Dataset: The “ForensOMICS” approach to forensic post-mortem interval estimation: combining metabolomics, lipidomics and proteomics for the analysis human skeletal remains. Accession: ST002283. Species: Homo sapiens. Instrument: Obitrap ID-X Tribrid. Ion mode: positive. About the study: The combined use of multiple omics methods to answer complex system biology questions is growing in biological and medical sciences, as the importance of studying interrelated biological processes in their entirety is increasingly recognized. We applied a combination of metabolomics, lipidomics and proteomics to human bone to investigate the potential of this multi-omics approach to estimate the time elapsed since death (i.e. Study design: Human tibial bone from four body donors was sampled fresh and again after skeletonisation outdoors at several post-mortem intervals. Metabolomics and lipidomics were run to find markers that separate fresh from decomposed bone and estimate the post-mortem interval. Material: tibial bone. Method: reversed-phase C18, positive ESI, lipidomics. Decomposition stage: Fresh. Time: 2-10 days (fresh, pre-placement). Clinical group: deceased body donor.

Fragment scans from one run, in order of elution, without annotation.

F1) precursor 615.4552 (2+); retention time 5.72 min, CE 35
133.0858 999 / 173.4557 621 / 173.4653 355 / 177.1121 516 / 199.1251 225 / 221.1383 314 / 416.2577 136 / 472.7911 148 / 598.4573 260 / 723.4376 138 / 784.4860 157 / 811.4928 137 / 948.7158 170 / 992.7395 131

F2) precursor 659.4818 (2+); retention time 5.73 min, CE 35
117.0910 144 / 133.0858 999 / 173.4553 493 / 173.4650 373 / 177.1121 567 / 199.1254 134 / 221.1382 385 / 223.1550 123 / 229.6517 123 / 341.3423 171 / 353.2175 131 / 642.4913 178 / 872.5426 126 / 1037.7739 133

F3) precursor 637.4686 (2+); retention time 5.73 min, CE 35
117.0909 119 / 133.0858 983 / 173.4570 999 / 173.4665 205 / 177.1121 429 / 199.1254 251 / 221.1383 507 / 341.3424 152 / 385.3690 127 / 397.2430 172 / 696.4451 124 / 784.4921 134 / 828.5139 175 / 872.5449 130

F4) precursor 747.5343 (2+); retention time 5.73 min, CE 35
133.0858 999 / 147.3399 153 / 147.3503 249 / 147.3599 371 / 147.3704 197 / 173.4556 528 / 173.4647 264 / 177.1120 532 / 221.1383 314 / 341.3421 263 / 487.4912 142 / 739.5191 229 / 960.5995 159 / 1421.1489 150

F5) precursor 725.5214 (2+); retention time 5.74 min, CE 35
133.0858 593 / 166.3625 119 / 173.4573 999 / 173.4665 269 / 177.1121 504 / 221.1385 248 / 222.7965 116 / 257.6790 115 / 308.3201 119 / 309.1910 116 / 608.7599 127 / 654.6349 118 / 960.5959 173 / 1449.0585 148

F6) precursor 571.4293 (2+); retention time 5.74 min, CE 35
133.0858 713 / 172.1796 66 / 173.4586 999 / 177.1120 324 / 221.1386 144 / 233.3412 75 / 261.3500 67 / 359.4832 72 / 400.7888 75 / 512.5601 94 / 554.4341 128 / 681.2523 79 / 835.9313 82 / 1028.4871 82

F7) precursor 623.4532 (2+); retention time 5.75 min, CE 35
117.0909 184 / 133.0858 999 / 147.3579 421 / 147.3690 169 / 147.3878 196 / 173.4525 230 / 173.4620 890 / 177.1122 617 / 221.1384 279 / 313.3097 246 / 589.4833 253 / 679.4131 219 / 784.4812 210 / 994.4000 182

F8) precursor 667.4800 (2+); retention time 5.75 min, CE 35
133.0858 999 / 173.4555 384 / 173.4650 255 / 177.1122 422 / 199.1254 161 / 221.1383 258 / 265.1647 120 / 293.2115 117 / 313.3100 167 / 339.2895 140 / 353.2179 118 / 357.3364 122 / 493.3899 233 / 633.5101 112

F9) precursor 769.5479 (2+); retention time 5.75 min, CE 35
133.0858 999 / 147.3614 162 / 147.3810 101 / 173.4562 284 / 173.4657 114 / 177.1121 414 / 199.1252 190 / 221.1383 235 / 227.1281 106 / 229.6515 110 / 265.1648 147 / 341.3425 197 / 397.2426 90 / 769.5532 253

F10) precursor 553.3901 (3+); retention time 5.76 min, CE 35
173.4526 12 / 173.4619 76 / 177.1119 15 / 199.1248 9 / 260.5723 9 / 263.1986 13 / 296.9309 9 / 313.1808 425 / 327.9618 11 / 536.4595 16 / 553.3898 999 / 1036.2996 9

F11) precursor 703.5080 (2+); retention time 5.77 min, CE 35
133.0858 999 / 173.4588 950 / 177.1120 475 / 221.1382 515 / 229.6513 109 / 341.3416 130 / 695.4972 195 / 916.5715 125 / 1004.6126 122 / 1036.7594 113 / 1125.8389 123 / 1168.8484 110 / 1169.8531 154 / 1213.8811 118

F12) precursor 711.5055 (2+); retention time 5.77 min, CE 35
133.0858 745 / 168.3311 69 / 173.4582 999 / 177.1122 335 / 200.8592 71 / 221.1385 142 / 243.1518 114 / 295.0448 75 / 313.3094 104 / 371.2277 74 / 372.3398 74 / 901.0718 91 / 1029.9824 82 / 1096.7854 95

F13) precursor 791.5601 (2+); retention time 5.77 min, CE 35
133.0858 999 / 173.4567 959 / 173.4659 260 / 177.1120 355 / 221.1376 167 / 265.1645 111 / 341.3423 238 / 379.1546 107 / 436.1404 107 / 774.5655 167 / 890.3661 111 / 1096.4594 132 / 1249.3002 129 / 1302.9235 132

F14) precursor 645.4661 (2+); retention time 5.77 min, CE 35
133.0858 999 / 134.0892 108 / 147.3343 107 / 147.3437 112 / 147.3537 217 / 147.3629 168 / 147.3742 132 / 173.4572 503 / 177.1120 421 / 265.1639 103 / 313.3095 102 / 460.2851 125 / 872.5416 142 / 1275.1736 102

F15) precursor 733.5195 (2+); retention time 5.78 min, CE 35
133.0858 999 / 173.4567 377 / 173.4658 93 / 177.1120 484 / 199.1254 191 / 221.1386 299 / 243.1510 88 / 265.1642 89 / 309.1909 98 / 313.3101 159 / 357.3360 89 / 1185.8450 77 / 1228.8663 92 / 1229.8750 107

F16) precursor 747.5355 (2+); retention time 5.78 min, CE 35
133.0858 999 / 134.0892 110 / 147.3568 122 / 173.4555 160 / 173.4646 102 / 177.1121 544 / 221.1385 232 / 243.1511 82 / 265.1646 96 / 309.1901 125 / 341.3421 93 / 916.5718 107 / 1169.8639 90 / 1301.9270 84

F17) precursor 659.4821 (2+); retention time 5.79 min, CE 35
117.0912 135 / 133.0858 999 / 147.3526 144 / 147.3612 135 / 173.4555 249 / 173.4650 172 / 177.1121 529 / 221.1382 288 / 243.1513 122 / 341.3423 152 / 385.3680 143 / 642.4861 210 / 916.5704 126 / 1036.7705 164

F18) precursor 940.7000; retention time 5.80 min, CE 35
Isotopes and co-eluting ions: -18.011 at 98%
95.0854 36 / 109.1011 39 / 135.1165 21 / 147.1168 26 / 193.8523 20 / 268.9294 24 / 273.1787 21 / 289.1801 31 / 506.3879 21 / 547.4726 36 / 561.4515 23 / 630.4766 24 / 632.0078 25 / 940.6928 999

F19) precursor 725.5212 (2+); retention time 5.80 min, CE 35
133.0858 999 / 173.4530 110 / 173.4624 546 / 175.0966 85 / 177.1120 428 / 199.1255 149 / 221.1384 184 / 243.1515 126 / 309.1902 86 / 341.3417 202 / 371.2295 83 / 385.3688 115 / 725.5247 115 / 960.5938 96

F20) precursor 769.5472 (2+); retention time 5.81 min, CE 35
133.0858 999 / 173.4537 139 / 173.4627 568 / 177.1120 483 / 221.1383 355 / 265.1646 124 / 341.3416 119 / 353.2174 128 / 385.3684 115 / 761.0316 90 / 761.5374 116 / 769.5505 338 / 1125.8240 91 / 1168.8555 96

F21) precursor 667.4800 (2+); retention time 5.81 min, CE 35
133.0857 999 / 173.4617 542 / 177.1121 366 / 199.1251 124 / 221.1383 293 / 221.6400 81 / 251.6658 69 / 293.2099 74 / 313.3102 192 / 353.2161 94 / 357.3376 147 / 493.3890 75 / 658.9619 81 / 1009.7377 77

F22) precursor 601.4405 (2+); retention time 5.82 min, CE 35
117.0908 193 / 131.0700 66 / 133.0857 999 / 173.4615 407 / 177.1120 392 / 199.1251 97 / 221.1383 290 / 283.1744 87 / 415.2539 82 / 416.2574 162 / 584.4445 116 / 784.4872 82 / 965.7233 65 / 1008.7244 68

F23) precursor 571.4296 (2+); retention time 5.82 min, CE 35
133.0857 999 / 173.4605 508 / 177.1120 382 / 199.1252 214 / 221.1382 346 / 243.1518 87 / 265.1646 106 / 341.3422 83 / 371.2274 93 / 372.2313 133 / 428.2623 112 / 554.4349 171 / 591.3582 112 / 723.4348 97

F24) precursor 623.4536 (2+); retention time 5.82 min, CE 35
117.0908 135 / 133.0858 999 / 173.4577 550 / 177.1121 429 / 199.1255 105 / 221.1383 408 / 243.1514 128 / 309.1905 97 / 313.3104 150 / 339.2908 86 / 357.3368 127 / 589.4821 355 / 872.5433 94 / 965.7209 85

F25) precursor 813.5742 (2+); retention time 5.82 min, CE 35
147.3509 125 / 147.3613 190 / 173.4624 396 / 177.1120 473 / 199.1251 140 / 221.1381 273 / 227.1277 236 / 228.1315 134 / 483.3683 202 / 484.3700 164 / 506.3556 128 / 522.3491 139 / 744.5845 135 / 813.5839 999

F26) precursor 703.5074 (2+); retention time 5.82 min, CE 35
133.0857 999 / 161.1177 99 / 173.4537 278 / 173.4635 601 / 177.1121 490 / 184.0730 191 / 221.1383 277 / 229.6514 130 / 297.3143 96 / 341.3430 126 / 385.3691 123 / 441.2695 100 / 686.5167 119 / 916.5660 126

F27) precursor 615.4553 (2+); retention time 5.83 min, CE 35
117.0908 114 / 133.0857 865 / 173.4611 999 / 177.1119 406 / 199.1252 125 / 221.1382 211 / 309.1909 91 / 341.3416 141 / 353.2154 144 / 598.4590 94 / 609.9346 90 / 828.5154 99 / 948.7274 94 / 992.7330 90

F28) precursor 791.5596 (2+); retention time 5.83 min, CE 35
133.0858 999 / 173.4546 328 / 173.4642 397 / 177.1121 392 / 199.1254 88 / 221.1382 260 / 229.6514 109 / 341.3411 131 / 353.2177 72 / 783.5458 122 / 1004.6246 70 / 1080.7953 68 / 1212.8785 75 / 1256.9047 107

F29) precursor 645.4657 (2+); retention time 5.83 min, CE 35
117.0907 149 / 133.0857 999 / 147.3575 172 / 173.4602 380 / 177.1119 446 / 199.1254 122 / 221.1382 185 / 265.1643 91 / 313.3099 133 / 353.2166 87 / 357.3364 81 / 460.2848 132 / 628.4707 117 / 872.5446 84

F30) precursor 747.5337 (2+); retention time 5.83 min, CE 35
133.0858 999 / 134.0892 94 / 173.4555 458 / 173.4650 308 / 177.1120 390 / 184.0733 261 / 199.6272 76 / 221.1386 136 / 341.3438 87 / 355.7930 75 / 388.4666 70 / 747.5372 128 / 1128.3431 83 / 1407.3588 80

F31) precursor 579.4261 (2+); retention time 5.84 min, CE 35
117.0910 138 / 133.0858 999 / 147.3512 183 / 147.3624 200 / 147.3717 97 / 173.4538 108 / 173.4630 337 / 177.1121 574 / 199.1252 179 / 221.1384 284 / 243.1515 151 / 265.1642 102 / 313.3103 163 / 571.4151 117

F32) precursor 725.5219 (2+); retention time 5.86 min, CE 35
133.0857 788 / 173.4588 999 / 177.1121 392 / 199.1247 170 / 221.1385 282 / 229.6518 95 / 322.1613 90 / 326.3959 89 / 341.3414 146 / 385.3685 153 / 461.1182 89 / 590.1608 90 / 948.5541 97 / 1036.7749 95

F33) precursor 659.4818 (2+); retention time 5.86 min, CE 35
133.0859 999 / 147.3462 151 / 147.3563 372 / 147.3666 206 / 147.3753 139 / 173.4607 874 / 177.1122 382 / 199.1256 282 / 221.1387 361 / 409.3810 144 / 415.2541 148 / 491.9207 146 / 524.8245 140 / 828.5133 147

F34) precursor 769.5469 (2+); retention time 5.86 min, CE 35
133.0858 605 / 161.1168 109 / 173.4595 999 / 177.1121 196 / 208.9606 72 / 221.1388 140 / 301.3430 70 / 321.7406 74 / 419.2272 86 / 486.8327 77 / 551.8787 79 / 602.5244 95 / 732.0614 78 / 1329.9124 86

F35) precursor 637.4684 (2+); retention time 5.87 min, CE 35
117.0910 120 / 133.0858 826 / 173.4566 999 / 173.4662 327 / 177.1121 366 / 221.1381 115 / 256.7180 98 / 265.1664 92 / 353.2177 119 / 402.2630 95 / 469.9436 98 / 598.0916 103 / 798.9816 119 / 814.0693 127

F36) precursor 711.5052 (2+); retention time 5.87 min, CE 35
133.0857 524 / 167.8945 71 / 173.4590 999 / 175.8162 76 / 177.1121 342 / 212.1129 77 / 221.1390 122 / 229.2345 78 / 347.0284 87 / 383.8989 82 / 528.4756 438 / 529.4787 104 / 593.0646 98 / 652.4677 383

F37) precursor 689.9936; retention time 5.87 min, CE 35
86.0963 92 / 89.0597 42 / 124.9998 64 / 133.0857 36 / 184.0734 999 / 185.0767 22

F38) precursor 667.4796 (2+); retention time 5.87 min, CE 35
133.0858 999 / 173.4567 510 / 173.4656 151 / 177.1122 363 / 199.1255 100 / 221.1385 288 / 309.1908 118 / 313.3098 103 / 353.2185 94 / 667.4800 95 / 828.5131 90 / 916.5645 83 / 1052.7661 121 / 1097.7921 124

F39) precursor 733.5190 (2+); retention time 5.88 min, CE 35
131.0700 81 / 133.0858 999 / 173.4552 276 / 173.4649 241 / 177.1121 476 / 199.1251 168 / 221.1385 253 / 243.1511 77 / 313.3102 86 / 357.3370 163 / 397.2440 98 / 725.5052 130 / 916.5671 92 / 1184.8430 93

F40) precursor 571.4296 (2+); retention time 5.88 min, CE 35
133.0858 999 / 147.3549 188 / 147.3652 111 / 173.4545 164 / 173.4639 227 / 177.1120 576 / 199.1251 155 / 221.1382 290 / 243.1512 137 / 341.3424 153 / 371.2284 130 / 372.2335 146 / 554.4349 191 / 635.3871 111

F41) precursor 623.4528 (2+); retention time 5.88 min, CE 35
117.0909 167 / 131.0703 96 / 133.0858 999 / 173.4537 119 / 173.4629 399 / 177.1121 516 / 199.1253 181 / 221.1384 445 / 243.1514 96 / 277.2165 134 / 309.1914 127 / 313.3098 140 / 357.3370 121 / 589.4828 611

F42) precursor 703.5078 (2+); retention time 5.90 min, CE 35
133.0858 999 / 147.3605 135 / 173.4600 326 / 175.0961 101 / 177.1120 476 / 184.0732 358 / 199.1252 129 / 221.1384 284 / 341.3422 179 / 385.3688 140 / 703.5157 119 / 872.5390 122 / 916.5703 125 / 960.5938 102

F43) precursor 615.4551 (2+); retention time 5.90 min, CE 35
117.0907 80 / 133.0858 659 / 173.4606 999 / 177.1122 272 / 199.1255 81 / 221.1385 121 / 249.5897 78 / 265.1646 135 / 442.7216 77 / 633.6347 89 / 714.9446 85 / 731.1763 80 / 849.6287 88 / 1168.5514 85

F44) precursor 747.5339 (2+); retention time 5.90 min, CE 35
133.0857 596 / 133.0909 105 / 152.8639 74 / 173.4595 999 / 175.5712 77 / 177.1121 233 / 182.5194 73 / 184.0734 185 / 217.9035 73 / 221.1386 172 / 237.2996 84 / 282.7287 87 / 346.1357 83 / 514.0912 87

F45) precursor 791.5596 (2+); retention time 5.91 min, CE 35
133.0858 999 / 147.3408 196 / 147.3495 189 / 147.3603 356 / 147.4166 125 / 173.4561 519 / 173.4655 259 / 177.1121 371 / 221.1382 207 / 903.2760 149 / 911.9143 130 / 1147.3562 135 / 1313.9728 128 / 1476.8547 135

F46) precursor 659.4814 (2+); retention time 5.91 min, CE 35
117.0909 125 / 133.0858 720 / 173.4595 999 / 177.1121 471 / 199.1255 80 / 221.1387 296 / 283.1767 99 / 341.3412 182 / 351.8298 78 / 387.7605 86 / 553.6180 89 / 679.4087 106 / 784.4952 100 / 948.7303 102

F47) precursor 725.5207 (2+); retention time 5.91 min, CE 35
124.0805 60 / 131.0702 63 / 133.0858 411 / 154.7123 51 / 173.4302 55 / 173.4592 999 / 177.1120 147 / 221.1388 129 / 265.1488 63 / 320.4431 61 / 457.2291 76 / 517.1852 65 / 590.2469 70 / 809.6099 84

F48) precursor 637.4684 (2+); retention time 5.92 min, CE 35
133.0858 783 / 173.4606 999 / 177.1121 434 / 199.1250 254 / 221.1385 298 / 229.6520 131 / 243.1518 138 / 385.3697 119 / 628.9522 140 / 723.4319 116 / 872.5361 144 / 992.7488 118 / 993.7358 118 / 1124.8290 127

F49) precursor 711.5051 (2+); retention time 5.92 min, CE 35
133.0858 982 / 173.4556 999 / 173.4651 593 / 177.1120 493 / 199.1249 178 / 221.1384 261 / 313.3097 196 / 353.2170 147 / 397.2444 174 / 528.4745 239 / 652.4659 202 / 897.0015 148 / 1108.8499 154 / 1229.8619 163

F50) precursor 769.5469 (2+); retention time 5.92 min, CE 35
133.0858 761 / 173.4558 999 / 173.4652 519 / 177.1120 393 / 183.9261 129 / 185.4746 130 / 221.1381 198 / 224.1783 129 / 325.2635 118 / 426.9052 114 / 769.5475 234 / 810.4915 126 / 878.5384 131 / 961.9274 121

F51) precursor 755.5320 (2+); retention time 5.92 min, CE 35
133.0857 849 / 173.4539 388 / 173.4632 999 / 177.1121 362 / 184.0733 216 / 221.1383 264 / 243.1524 176 / 260.4894 143 / 548.4760 143 / 663.1714 141 / 747.5194 174 / 755.5380 432 / 1316.9167 149 / 1509.8445 151

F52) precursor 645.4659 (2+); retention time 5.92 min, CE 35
133.0857 999 / 147.3541 300 / 147.3634 158 / 147.3744 170 / 147.3842 119 / 173.4608 763 / 177.1120 702 / 199.1252 160 / 221.1385 261 / 309.1904 129 / 460.2836 149 / 482.3927 209 / 637.4562 124 / 1139.8021 118

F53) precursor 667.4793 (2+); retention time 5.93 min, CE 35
131.0700 130 / 133.0858 658 / 173.4526 145 / 173.4621 999 / 177.1120 391 / 199.1254 94 / 221.1387 160 / 245.5451 75 / 247.0077 79 / 283.2668 82 / 453.1985 101 / 573.3585 89 / 872.0259 103 / 1266.7512 108

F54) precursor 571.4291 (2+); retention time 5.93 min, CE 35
133.0858 608 / 136.8234 55 / 137.5952 60 / 138.1530 53 / 173.4574 999 / 173.4668 152 / 177.1120 397 / 195.1955 83 / 199.1253 160 / 221.1382 193 / 229.6522 100 / 341.3428 115 / 365.6538 72 / 554.4349 161

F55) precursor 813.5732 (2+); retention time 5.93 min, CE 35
173.4566 828 / 173.4658 239 / 177.1121 523 / 221.1384 332 / 227.1280 199 / 277.2161 122 / 309.1908 111 / 483.3660 128 / 484.3724 223 / 693.5722 109 / 725.4955 127 / 781.1922 108 / 813.5840 999 / 1388.9973 107

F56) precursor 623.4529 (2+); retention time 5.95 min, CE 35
117.0910 114 / 133.0858 999 / 173.4541 265 / 173.4637 449 / 177.1120 553 / 199.1254 156 / 221.1382 251 / 265.1651 111 / 309.1910 117 / 313.3098 128 / 353.2150 107 / 357.3366 111 / 502.8143 126 / 589.4818 376

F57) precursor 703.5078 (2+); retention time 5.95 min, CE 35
133.0858 992 / 134.0894 96 / 173.4578 999 / 177.1120 484 / 184.0733 514 / 199.1251 120 / 221.1385 296 / 221.6403 92 / 341.3416 89 / 342.3461 137 / 695.4968 118 / 695.9935 88 / 873.5479 93 / 1005.6256 83

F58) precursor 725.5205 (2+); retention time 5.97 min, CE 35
133.0858 999 / 152.8313 78 / 173.4538 361 / 173.4633 963 / 175.0965 129 / 177.1119 369 / 221.1380 90 / 309.1901 167 / 339.1590 79 / 341.3412 80 / 356.3381 80 / 371.6691 81 / 385.3667 96 / 459.6425 75

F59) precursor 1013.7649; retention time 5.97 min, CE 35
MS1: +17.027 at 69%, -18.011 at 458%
105.9868 362 / 109.1010 999 / 119.8530 371 / 121.1013 526 / 123.1484 423 / 136.8193 520 / 314.9862 624 / 354.2751 748 / 356.2888 625 / 448.9263 673 / 488.7688 678

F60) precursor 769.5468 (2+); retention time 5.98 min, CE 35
133.0858 999 / 173.4560 546 / 173.4654 235 / 177.1121 496 / 199.1250 77 / 221.1383 263 / 265.1645 100 / 341.3413 92 / 385.3675 92 / 602.5219 115 / 761.5335 130 / 769.5521 182 / 1031.6278 81 / 1049.6426 89

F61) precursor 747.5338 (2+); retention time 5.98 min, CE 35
133.0858 999 / 173.4564 685 / 173.4660 210 / 175.0966 119 / 177.1120 501 / 199.1252 119 / 221.1383 198 / 265.1641 95 / 309.1913 107 / 341.3419 140 / 353.2179 90 / 385.3680 112 / 1004.6230 124 / 1257.9104 84

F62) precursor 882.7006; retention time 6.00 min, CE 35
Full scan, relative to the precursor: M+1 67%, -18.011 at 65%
95.0855 819 / 109.1011 999 / 119.0854 567 / 227.2004 698 / 249.1110 601 / 267.1234 624 / 275.2007 621 / 276.7432 636 / 467.3719 799 / 493.3889 856 / 589.4828 841 / 619.5289 628 / 768.5110 759 / 794.1965 707

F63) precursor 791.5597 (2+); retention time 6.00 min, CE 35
133.0857 999 / 147.3403 145 / 147.3504 246 / 147.3605 406 / 147.3699 155 / 147.3795 155 / 173.4566 789 / 173.4659 210 / 177.1119 544 / 221.1387 309 / 339.2900 229 / 470.3540 163 / 986.5847 194 / 1192.6864 182

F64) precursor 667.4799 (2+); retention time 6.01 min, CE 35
133.0858 999 / 147.3465 92 / 147.3560 235 / 147.3665 95 / 173.4589 459 / 177.1119 448 / 199.1251 87 / 221.1381 362 / 243.1515 88 / 309.1915 125 / 313.3100 170 / 357.3364 159 / 659.4680 158 / 1053.7572 88

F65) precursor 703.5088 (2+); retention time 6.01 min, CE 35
131.0701 94 / 133.0858 999 / 155.0992 83 / 173.4574 527 / 177.1121 508 / 184.0732 447 / 199.1251 115 / 221.1383 266 / 265.1638 81 / 341.3416 139 / 385.3677 79 / 855.5211 77 / 943.5720 80 / 1213.8763 77

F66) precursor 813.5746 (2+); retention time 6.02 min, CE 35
173.4603 742 / 177.1120 611 / 199.1251 123 / 221.1383 355 / 227.1277 146 / 341.3415 167 / 483.3696 157 / 497.3825 165 / 498.3844 131 / 576.5048 118 / 725.4960 243 / 726.5009 130 / 813.5800 999 / 1478.0529 116

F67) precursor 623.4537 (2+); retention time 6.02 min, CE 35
117.0908 153 / 133.0857 999 / 147.3510 87 / 147.3611 135 / 173.4588 316 / 177.1120 520 / 199.1252 161 / 221.1382 319 / 313.3099 153 / 357.3376 108 / 589.4816 142 / 784.4873 105 / 964.7145 95 / 1008.7410 108

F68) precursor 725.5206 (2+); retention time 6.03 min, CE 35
132.9569 87 / 133.0858 751 / 139.7260 72 / 153.8645 76 / 173.4586 999 / 177.1120 308 / 182.0588 84 / 190.5973 84 / 221.1381 118 / 227.6023 92 / 459.7022 103 / 489.4131 106 / 718.3362 102 / 965.1737 109

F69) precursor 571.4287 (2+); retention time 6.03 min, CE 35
117.0910 117 / 133.0858 999 / 147.3540 195 / 147.3641 131 / 173.4585 481 / 177.1120 559 / 199.1250 212 / 221.1384 340 / 243.1515 128 / 371.2278 129 / 372.2308 129 / 428.2626 181 / 554.4346 347 / 679.4100 113

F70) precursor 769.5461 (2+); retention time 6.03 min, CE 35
133.0858 791 / 173.4575 999 / 177.1121 478 / 221.1383 252 / 309.1902 165 / 353.2180 101 / 385.3696 149 / 485.1033 102 / 602.5205 110 / 654.7023 98 / 769.5496 257 / 1005.6256 140 / 1169.8446 132 / 1257.9219 104

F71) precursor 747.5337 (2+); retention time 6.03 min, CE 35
133.0858 479 / 168.1617 67 / 173.4606 999 / 177.1121 277 / 221.1382 152 / 265.1641 85 / 309.1906 72 / 353.2179 67 / 490.2117 65 / 507.3943 64 / 654.4177 65 / 725.9286 62 / 739.0218 73 / 1124.8379 81

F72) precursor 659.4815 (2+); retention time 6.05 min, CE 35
133.0858 652 / 173.4543 579 / 173.4638 999 / 177.1122 282 / 221.1387 150 / 227.6365 167 / 245.2702 158 / 351.7336 156 / 361.7703 151 / 376.4343 161 / 394.5167 166 / 417.6822 150 / 1034.1069 186 / 1056.4214 170

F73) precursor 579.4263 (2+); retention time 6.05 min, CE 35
117.0911 80 / 133.0857 616 / 173.4581 999 / 177.1121 334 / 221.1382 213 / 294.4734 65 / 313.3105 131 / 357.3381 77 / 380.0643 61 / 547.3301 87 / 635.3868 98 / 696.4397 70 / 749.5780 68 / 1118.8958 66

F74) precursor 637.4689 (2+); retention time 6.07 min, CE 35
117.0909 136 / 133.0858 999 / 173.4541 195 / 173.4635 407 / 177.1121 575 / 199.1252 129 / 221.1383 322 / 243.1521 137 / 341.3416 167 / 628.9570 112 / 629.4577 110 / 723.4383 118 / 767.4622 116 / 1080.7904 129

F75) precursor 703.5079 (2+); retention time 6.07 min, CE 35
133.0858 999 / 173.4566 481 / 173.4657 141 / 177.1121 373 / 184.0732 197 / 199.1256 76 / 221.1383 274 / 341.3418 102 / 353.2167 66 / 385.3699 100 / 407.5072 62 / 493.4045 70 / 738.7084 62 / 916.5631 64

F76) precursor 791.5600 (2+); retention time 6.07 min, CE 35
133.0858 999 / 173.4543 234 / 173.4638 384 / 177.1121 545 / 199.1253 132 / 221.1383 322 / 243.1508 91 / 265.1644 114 / 309.1910 104 / 341.3424 146 / 774.5596 84 / 783.5453 94 / 1004.6216 91 / 1168.8522 95

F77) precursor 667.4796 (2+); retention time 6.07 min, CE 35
133.0858 999 / 173.4551 253 / 173.4647 215 / 175.0963 70 / 177.1121 487 / 199.1253 121 / 221.1383 245 / 283.1752 66 / 309.1909 75 / 313.3099 134 / 353.2170 76 / 357.3368 79 / 811.4927 75 / 1052.7743 73

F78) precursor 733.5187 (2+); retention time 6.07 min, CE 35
133.0858 999 / 173.4532 113 / 173.4626 420 / 177.1120 500 / 199.1254 233 / 221.1385 266 / 229.6511 94 / 309.1908 101 / 313.3101 125 / 353.2171 82 / 357.3369 135 / 725.5067 97 / 1185.8459 132 / 1228.8680 102

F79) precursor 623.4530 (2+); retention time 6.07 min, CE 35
117.0910 116 / 131.0703 101 / 133.0858 999 / 147.3536 140 / 173.4631 243 / 177.1120 606 / 199.1250 154 / 221.1382 295 / 243.1513 117 / 313.3103 188 / 353.2172 115 / 589.4810 110 / 784.4899 106 / 1052.7714 104

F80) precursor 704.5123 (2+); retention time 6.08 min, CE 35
133.0858 190 / 173.4615 999 / 177.1121 94 / 495.0581 95 / 608.7336 93 / 649.8424 112 / 661.5022 219 / 706.5131 290 / 721.5110 92 / 833.4703 114 / 909.7911 91 / 1028.4153 110 / 1085.7532 111 / 1129.7776 124

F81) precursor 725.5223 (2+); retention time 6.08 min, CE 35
133.0858 999 / 155.0991 87 / 173.4547 180 / 173.4644 200 / 177.1121 515 / 199.1255 120 / 207.6381 82 / 221.1385 309 / 265.1649 119 / 341.3421 127 / 385.3684 120 / 725.5222 160 / 916.5740 92 / 1213.8782 92

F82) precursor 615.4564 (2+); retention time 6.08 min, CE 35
117.0909 154 / 131.0703 82 / 133.0858 999 / 147.3559 125 / 173.4557 167 / 173.4647 89 / 177.1121 428 / 221.1384 229 / 243.1516 95 / 341.3411 122 / 385.3689 90 / 598.4613 89 / 652.4041 81 / 723.4394 96

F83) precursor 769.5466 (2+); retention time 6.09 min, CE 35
133.0858 697 / 134.0891 106 / 173.4574 999 / 177.1120 375 / 221.1385 203 / 309.1919 102 / 548.0069 100 / 689.4027 84 / 705.7684 94 / 717.9435 106 / 720.6025 97 / 741.2142 85 / 769.5532 147 / 1499.7111 102

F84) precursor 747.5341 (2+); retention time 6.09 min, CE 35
131.0699 143 / 133.0858 999 / 173.4558 810 / 173.4654 423 / 177.1121 534 / 199.1254 171 / 221.1383 225 / 309.1898 196 / 341.3410 138 / 353.2170 118 / 1004.6220 151 / 1036.7762 119 / 1213.8746 138 / 1256.8893 113

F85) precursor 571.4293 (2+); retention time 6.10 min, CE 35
117.0909 107 / 133.0858 999 / 173.4581 518 / 177.1121 496 / 199.1255 130 / 221.1384 249 / 265.1649 81 / 341.3418 98 / 372.2317 82 / 428.7639 75 / 554.4352 191 / 652.4105 73 / 679.4088 79 / 740.4639 83

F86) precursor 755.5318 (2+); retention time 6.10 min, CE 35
133.0858 999 / 147.3560 151 / 173.4609 329 / 177.1121 420 / 184.0732 140 / 221.1381 231 / 313.3099 119 / 353.2177 96 / 357.3369 126 / 464.3459 189 / 468.3768 192 / 548.4735 100 / 747.0176 104 / 755.5353 258

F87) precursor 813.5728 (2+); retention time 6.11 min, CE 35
163.1404 139 / 173.4545 738 / 173.4642 999 / 177.1121 492 / 227.1282 156 / 254.9354 174 / 303.8879 172 / 306.7188 149 / 422.5032 167 / 628.6773 155 / 683.8370 160 / 764.3757 172 / 1560.8290 170 / 1610.9011 178

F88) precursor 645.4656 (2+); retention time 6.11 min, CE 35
117.0909 93 / 133.0857 519 / 173.4528 143 / 173.4619 999 / 177.1120 330 / 221.1378 221 / 265.1640 104 / 313.2728 91 / 313.3102 82 / 314.2775 98 / 344.0358 80 / 576.5059 181 / 916.5667 75 / 964.7139 112

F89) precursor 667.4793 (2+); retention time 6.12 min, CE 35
133.0858 999 / 155.0990 80 / 173.4551 522 / 173.4648 461 / 177.1121 540 / 199.1251 143 / 221.1383 287 / 229.6513 87 / 243.1516 106 / 309.1909 75 / 313.3099 156 / 353.2178 80 / 659.4714 96 / 1009.7416 95

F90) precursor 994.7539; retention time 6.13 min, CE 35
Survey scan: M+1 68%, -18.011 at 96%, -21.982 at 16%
105.0697 297 / 107.0854 311 / 109.1010 444 / 119.0854 328 / 121.1012 337 / 135.1166 261 / 151.1115 261 / 261.2215 278 / 275.2007 272 / 277.2165 350 / 339.2892 273 / 599.5048 403 / 615.4983 440 / 994.7410 999

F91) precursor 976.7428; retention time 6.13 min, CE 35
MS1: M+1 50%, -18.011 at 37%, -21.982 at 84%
109.1010 601 / 121.1011 540 / 135.1168 485 / 277.2163 845 / 289.1794 925 / 293.2109 662 / 339.2887 596 / 599.5027 561 / 615.4973 999 / 629.4758 561 / 631.4946 611 / 643.4541 589 / 645.4725 903 / 888.6244 569
